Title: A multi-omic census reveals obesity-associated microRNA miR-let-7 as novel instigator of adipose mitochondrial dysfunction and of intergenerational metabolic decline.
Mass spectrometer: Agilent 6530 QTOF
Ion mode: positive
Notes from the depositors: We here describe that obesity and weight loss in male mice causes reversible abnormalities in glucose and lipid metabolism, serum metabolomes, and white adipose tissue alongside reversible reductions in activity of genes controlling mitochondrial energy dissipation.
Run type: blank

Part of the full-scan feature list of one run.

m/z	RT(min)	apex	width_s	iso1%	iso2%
312.593	5.23	9.3e2	2	-	-
307.102	5.23	1.5e3	3	-	-
441.186	5.23	8.7e2	4	-	-
852.424	5.23	7.9e2	6	-	-
751.189	5.24	2.7e3	1	29	20
835.345	5.24	2.1e3	5	50	-
309.226	5.24	1.3e3	5	-	-
331.209	5.24	1.2e3	3	-	-
178.125	5.24	1.1e3	3	-	-
836.339	5.24	1.0e3	6	-	-
734.333	5.25	7.9e2	8	-	-
879.370	5.25	1.4e3	4	39	-
263.080	5.25	1.4e3	5	-	-
638.533	5.26	2.6e3	2	-	-
668.200	5.26	1.7e3	2	-	-
667.203	5.26	1.2e3	2	-	-
710.200	5.26	1.1e3	2	-	-
329.126	5.26	7.8e2	2	-	-
602.277	5.26	2.2e3	4	-	-
319.130	5.26	1.7e3	2	48	-
657.237	5.26	1.6e3	3	-	-
320.126	5.26	1.3e3	2	-	-
619.279	5.26	1.1e3	2	-	-
811.194	5.26	7.9e2	2	-	-
123.053	5.26	7.9e2	2	-	-
133.086	5.27	2.8e3	2	-	-
585.233	5.27	2.5e3	2	34	-
89.060	5.27	1.8e3	2	-	-
744.217	5.27	1.3e3	2	-	-
145.122	5.27	1.8e3	2	-	-
307.096	5.28	9.6e2	2	-	-
159.011	5.28	7.8e2	4	-	-
839.242	5.28	3.2e3	2	40	-
701.264	5.28	1.2e3	2	-	-
123.055	5.28	9.6e2	5	-	-
694.143	5.28	8.8e2	19	39	-
195.993	5.28	8.7e2	5	-	-
431.129	5.29	3.4e3	2	-	-
351.125	5.29	2.3e3	10	-	-
922.336	5.29	1.2e3	3	-	-
